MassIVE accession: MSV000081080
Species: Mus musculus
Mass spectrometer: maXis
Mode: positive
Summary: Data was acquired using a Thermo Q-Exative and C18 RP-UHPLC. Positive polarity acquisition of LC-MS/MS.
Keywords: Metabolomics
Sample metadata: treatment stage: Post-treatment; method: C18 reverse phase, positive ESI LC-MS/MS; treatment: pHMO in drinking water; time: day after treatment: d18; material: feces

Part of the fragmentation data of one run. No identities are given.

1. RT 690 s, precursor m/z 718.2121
mz,intensity
380.269,928
409.290,760
409.791,569
438.315,999
447.318,910
467.336,860
496.359,602
525.379,664
525.889,673
714.763,609

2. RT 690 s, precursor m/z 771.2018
mz,intensity
395.281,60
419.292,71
540.389,60
725.539,706
725.874,999
725.995,78
726.206,610
726.544,284
726.875,61
727.203,87

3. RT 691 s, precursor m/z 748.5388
mz,intensity
714.769,53
725.542,715
725.872,999
725.958,60
726.211,602
726.542,360
726.881,128
727.531,71
744.896,49
746.217,59

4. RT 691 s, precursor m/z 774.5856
mz,intensity
447.325,55
535.376,50
540.386,44
540.891,66
725.543,217
725.882,363
726.215,294
726.551,104
726.883,75
774.585,999

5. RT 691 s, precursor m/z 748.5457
mz,intensity
725.546,772
725.881,999
726.086,74
726.217,770
726.546,322
726.890,121
727.559,80
745.555,92
745.891,65
746.227,79

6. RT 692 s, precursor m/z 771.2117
mz,intensity
453.318,88
467.339,96
482.356,95
525.887,85
725.548,935
725.883,999
726.216,559
726.553,458
726.880,150
769.568,92

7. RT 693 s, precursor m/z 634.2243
mz,intensity
313.220,315
329.280,214
330.268,260
432.315,353
460.315,205
525.401,274
609.414,224
626.165,205
631.489,443
634.226,999

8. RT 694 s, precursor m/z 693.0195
mz,intensity
159.158,131
221.020,140
416.967,137
465.331,158
483.190,145
497.370,132
504.380,140
656.502,174
691.466,219
693.015,999

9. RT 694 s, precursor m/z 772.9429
mz,intensity
175.147,71
395.283,66
482.858,80
725.552,915
725.889,999
726.227,543
726.558,319
726.892,124
727.224,85
727.543,67

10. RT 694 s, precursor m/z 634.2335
mz,intensity
87.050,171
117.103,177
163.012,204
232.149,164
255.175,227
294.968,158
427.327,165
475.342,233
631.501,191
634.236,999

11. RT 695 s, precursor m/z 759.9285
mz,intensity
186.141,114
226.971,87
447.342,117
467.843,95
607.468,96
740.233,269
740.586,96
741.255,245
758.322,81
759.924,999

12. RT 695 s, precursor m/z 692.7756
mz,intensity
221.026,124
388.788,131
401.290,133
440.992,111
461.357,110
461.686,116
483.351,106
563.406,188
687.012,117
692.781,999

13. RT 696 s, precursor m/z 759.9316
mz,intensity
409.298,56
409.799,62
431.319,58
447.340,111
467.858,73
496.377,64
684.556,50
740.573,74
740.908,60
759.932,999

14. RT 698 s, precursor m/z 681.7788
mz,intensity
117.107,96
432.319,103
437.839,70
446.331,70
463.330,70
555.865,70
577.439,80
678.271,125
678.524,100
681.781,999

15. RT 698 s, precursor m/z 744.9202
mz,intensity
273.217,77
380.284,82
725.573,430
725.908,253
726.249,279
726.592,82
737.576,114
741.250,94
741.587,154
744.926,999

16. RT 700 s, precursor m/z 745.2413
mz,intensity
389.290,52
438.327,58
447.332,77
467.861,51
496.380,56
725.560,131
725.894,260
726.228,140
726.555,67
745.244,999

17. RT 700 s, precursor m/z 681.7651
mz,intensity
407.362,103
409.806,151
475.351,126
490.867,108
533.385,117
627.999,109
634.467,110
635.468,150
678.791,136
681.763,999

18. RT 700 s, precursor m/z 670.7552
mz,intensity
427.948,143
431.318,156
548.900,147
627.994,147
667.464,218
667.518,140
668.456,159
669.095,133
669.167,178
670.754,999

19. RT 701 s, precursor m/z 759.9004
mz,intensity
209.156,20
306.220,22
402.284,41
409.289,24
460.331,21
461.325,28
468.330,20
489.354,20
723.533,20
759.900,999

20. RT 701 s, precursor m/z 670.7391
mz,intensity
89.063,131
158.978,189
163.009,120
401.957,96
424.309,108
620.960,108
667.441,171
667.491,109
668.445,115
670.738,999

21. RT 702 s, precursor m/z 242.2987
mz,intensity
88.975,99
100.117,121
114.964,111
130.175,105
134.079,172
142.168,999
143.169,176
184.221,215
186.231,257
242.300,576

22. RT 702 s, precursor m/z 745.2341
mz,intensity
233.191,34
389.281,37
438.322,45
438.822,42
467.343,43
496.375,34
583.435,31
725.561,34
726.214,32
745.234,999

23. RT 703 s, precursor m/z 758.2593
mz,intensity
277.222,589
409.299,604
409.799,999
431.316,809
431.814,642
438.318,725
460.334,672
518.382,631
679.513,820
723.552,616

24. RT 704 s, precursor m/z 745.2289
mz,intensity
175.144,22
186.135,29
409.291,37
438.317,25
438.815,24
467.343,28
496.365,30
563.414,31
725.544,21
745.230,999

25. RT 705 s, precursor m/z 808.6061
mz,intensity
446.313,140
744.898,182
745.264,143
759.572,175
759.903,394
760.238,161
760.567,275
760.900,242
761.246,156
808.606,999

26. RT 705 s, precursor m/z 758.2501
mz,intensity
342.244,915
380.265,887
402.291,932
409.294,921
431.307,926
431.807,865
438.319,994
438.817,999
467.339,899
737.557,837

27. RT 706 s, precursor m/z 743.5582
mz,intensity
380.262,472
409.280,999
438.308,563
447.315,532
467.328,692
496.352,519
496.854,701
505.361,446
679.486,573
740.531,667

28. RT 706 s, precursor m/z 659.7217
mz,intensity
136.143,108
240.125,119
315.203,106
371.257,106
502.354,106
519.359,175
541.370,115
606.411,106
628.771,119
659.721,999

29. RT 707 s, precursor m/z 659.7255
mz,intensity
255.074,243
320.201,143
387.948,143
416.269,125
440.959,131
446.813,122
504.358,278
531.383,170
656.737,185
659.728,999

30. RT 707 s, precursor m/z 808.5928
mz,intensity
380.253,62
417.276,57
518.856,70
744.880,68
759.561,114
759.897,112
760.229,126
760.554,105
760.890,70
808.591,999

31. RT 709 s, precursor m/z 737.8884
mz,intensity
117.095,512
175.142,607
351.248,714
409.286,999
438.311,704
438.811,531
447.312,673
467.334,648
496.859,597
525.371,609

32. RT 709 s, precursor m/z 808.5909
mz,intensity
133.092,65
147.018,63
367.011,61
445.823,63
744.894,82
759.556,88
759.895,140
760.228,222
760.563,64
808.594,999

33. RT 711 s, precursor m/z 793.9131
mz,intensity
343.235,63
467.339,88
511.858,54
569.403,55
744.881,223
745.213,380
745.548,360
745.881,204
746.217,164
793.913,999

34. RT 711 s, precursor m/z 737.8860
mz,intensity
117.095,422
186.131,414
380.263,608
409.284,999
438.311,505
467.328,538
496.353,500
496.860,356
554.398,408
583.419,344

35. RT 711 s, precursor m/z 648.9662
mz,intensity
180.879,172
208.139,175
252.170,172
275.152,199
446.301,182
454.329,220
459.803,182
463.306,180
489.339,187
648.970,999

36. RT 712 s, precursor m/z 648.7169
mz,intensity
132.996,159
342.236,159
373.244,271
380.264,163
395.264,197
409.943,174
467.346,182
473.317,161
477.335,168
648.718,999

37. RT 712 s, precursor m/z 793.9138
mz,intensity
419.274,43
540.368,57
633.438,44
744.877,202
745.217,345
745.457,51
745.550,217
745.882,92
746.218,74
793.916,999

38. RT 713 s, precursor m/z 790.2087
mz,intensity
172.118,151
366.252,119
744.880,857
745.132,100
745.216,999
745.379,123
745.547,862
745.873,370
746.221,171
746.563,107

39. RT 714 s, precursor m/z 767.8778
mz,intensity
744.877,523
745.216,999
745.549,381
745.879,160
746.547,106
764.238,113
764.562,231
764.894,206
765.240,120
766.052,134

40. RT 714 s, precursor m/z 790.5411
mz,intensity
409.297,136
453.312,157
467.322,177
496.863,149
744.882,680
745.212,999
745.547,939
745.881,539
746.221,224
746.548,164

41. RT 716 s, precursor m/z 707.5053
mz,intensity
148.996,111
329.231,93
388.258,126
453.325,132
497.341,139
521.348,94
659.466,88
670.738,96
670.992,98
707.505,999

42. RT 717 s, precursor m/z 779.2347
mz,intensity
157.133,70
313.210,95
438.807,85
460.318,104
491.348,94
523.345,74
679.473,95
738.527,63
776.805,106
779.234,999

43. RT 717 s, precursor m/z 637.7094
mz,intensity
158.976,201
163.003,187
166.133,139
236.256,158
348.903,143
469.331,156
547.894,150
584.388,189
635.405,204
637.705,999

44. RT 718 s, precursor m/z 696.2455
mz,intensity
221.014,138
359.737,122
393.194,92
453.315,186
486.348,111
562.396,94
660.659,98
677.727,103
687.365,93
696.244,999

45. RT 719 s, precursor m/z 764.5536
mz,intensity
97.074,66
467.825,70
525.892,73
526.909,64
744.874,281
745.211,309
745.535,181
745.874,80
751.571,70
764.557,999

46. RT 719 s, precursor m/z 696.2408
mz,intensity
81.035,156
90.978,201
209.131,160
395.764,156
404.787,158
409.277,219
556.726,188
610.781,170
665.478,233
696.245,999

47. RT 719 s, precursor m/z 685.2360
mz,intensity
219.146,155
315.202,160
319.187,208
343.234,138
493.673,140
621.603,179
648.729,172
682.232,196
683.395,159
685.232,999

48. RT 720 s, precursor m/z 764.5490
mz,intensity
233.187,70
467.828,69
525.369,75
583.916,70
744.874,275
745.205,183
745.544,266
745.873,97
749.624,76
764.551,999

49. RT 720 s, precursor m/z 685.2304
mz,intensity
151.086,134
359.255,126
439.333,126
482.819,126
637.437,163
670.474,133
670.719,219
681.978,131
682.455,152
685.233,999

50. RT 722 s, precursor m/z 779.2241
mz,intensity
431.289,35
433.290,39
438.299,35
438.313,46
467.332,32
467.837,42
505.348,32
547.385,34
740.266,32
779.225,999

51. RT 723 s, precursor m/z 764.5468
mz,intensity
409.277,33
438.301,43
467.319,34
525.363,65
554.394,44
583.398,31
621.438,30
737.512,37
745.201,40
764.549,999

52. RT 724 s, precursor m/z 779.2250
mz,intensity
117.097,39
409.276,59
431.287,30
467.309,27
489.332,39
516.353,29
518.351,33
525.862,40
547.378,43
779.225,999

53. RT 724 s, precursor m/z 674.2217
mz,intensity
345.716,117
373.246,136
397.259,133
410.263,115
439.803,120
627.420,115
659.965,124
670.726,124
671.964,120
674.221,999

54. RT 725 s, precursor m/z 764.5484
mz,intensity
186.128,26
438.298,47
438.801,25
467.320,44
496.345,28
524.352,31
525.364,27
554.894,30
737.527,25
764.550,999

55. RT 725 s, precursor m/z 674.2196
mz,intensity
336.220,93
371.236,98
417.279,83
447.303,84
468.317,104
473.181,128
483.819,88
497.333,98
505.340,79
674.222,999

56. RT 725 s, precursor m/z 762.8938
mz,intensity
117.095,785
175.139,525
408.277,495
438.303,999
447.307,552
496.349,884
525.365,543
583.404,474
679.484,555
759.885,534

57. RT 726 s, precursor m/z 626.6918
mz,intensity
175.134,285
285.827,282
289.001,344
323.050,340
388.256,289
517.356,296
622.158,296
623.404,512
624.410,351
626.691,999

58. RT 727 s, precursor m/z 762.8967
mz,intensity
313.205,781
380.257,559
389.267,612
409.281,873
467.827,501
496.852,999
525.368,520
583.915,582
737.519,536
738.526,739

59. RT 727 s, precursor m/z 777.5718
mz,intensity
175.137,999
373.237,885
375.250,877
380.252,999
402.674,788
403.265,739
409.286,845
489.340,747
547.374,739
744.041,820

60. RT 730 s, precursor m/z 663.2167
mz,intensity
90.987,247
158.967,469
255.069,301
329.253,256
367.912,259
482.345,247
504.337,304
563.399,229
626.442,235
663.216,999
